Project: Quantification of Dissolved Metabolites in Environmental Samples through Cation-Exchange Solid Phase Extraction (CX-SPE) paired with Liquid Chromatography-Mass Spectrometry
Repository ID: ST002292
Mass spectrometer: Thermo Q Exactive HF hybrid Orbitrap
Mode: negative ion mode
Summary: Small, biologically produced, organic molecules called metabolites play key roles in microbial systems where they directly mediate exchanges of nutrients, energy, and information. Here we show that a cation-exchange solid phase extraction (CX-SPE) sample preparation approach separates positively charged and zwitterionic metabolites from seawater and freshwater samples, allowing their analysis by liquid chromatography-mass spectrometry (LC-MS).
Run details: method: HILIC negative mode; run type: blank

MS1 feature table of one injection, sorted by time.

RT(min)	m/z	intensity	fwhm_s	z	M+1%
1.87	144.045	7.2e4	4	-	-
1.87	232.969	4.6e4	8	-	-
1.89	227.002	2.6e5	8	-	-
1.89	170.028	9.4e4	15	-	-
1.89	221.155	6.1e4	16	-	-
1.90	185.064	1.7e5	6	-	-
1.90	189.030	1.1e5	8	-	-
1.90	76.987	9.9e4	7	-	-
1.90	169.032	9.5e4	6	-	-
1.90	201.019	8.6e4	4	-	-
1.90	165.030	8.2e4	18	-	-
1.90	173.061	7.9e4	11	-	-
1.90	135.030	7.9e4	24	-	-
1.90	235.061	6.8e4	17	-	-
1.90	191.057	6.1e4	6	-	-
1.90	124.040	5.6e4	8	-	-
1.90	139.937	4.6e4	10	-	-
1.90	244.062	4.4e4	6	-	-
1.92	150.067	3.5e5	5	-	-
1.92	110.035	3.3e5	6	-	-
1.92	122.035	3.2e5	5	-	-
1.92	123.067	2.9e5	5	-	-
1.92	162.067	2.8e5	5	-	-
1.92	172.062	2.6e5	6	-	-
1.92	177.078	2.5e5	5	-	-
1.92	138.067	2.4e5	6	-	-
1.92	135.067	2.4e5	5	-	-
1.92	112.985	2.4e5	6	-	-
1.92	146.072	2.3e5	5	-	-
1.92	108.056	2.3e5	5	-	-
1.92	162.078	2.1e5	5	-	-
1.92	189.078	2.1e5	5	-	-
1.92	198.079	2.0e5	5	-	-
1.92	187.062	1.8e5	8	-	-
1.92	183.067	1.6e5	19	-	-
1.92	184.062	1.4e5	6	-	-
1.92	189.022	1.2e5	6	-	-
1.92	104.024	1.2e5	14	-	-
1.92	188.057	1.0e5	6	-	-
1.92	164.082	9.9e4	19	-	-
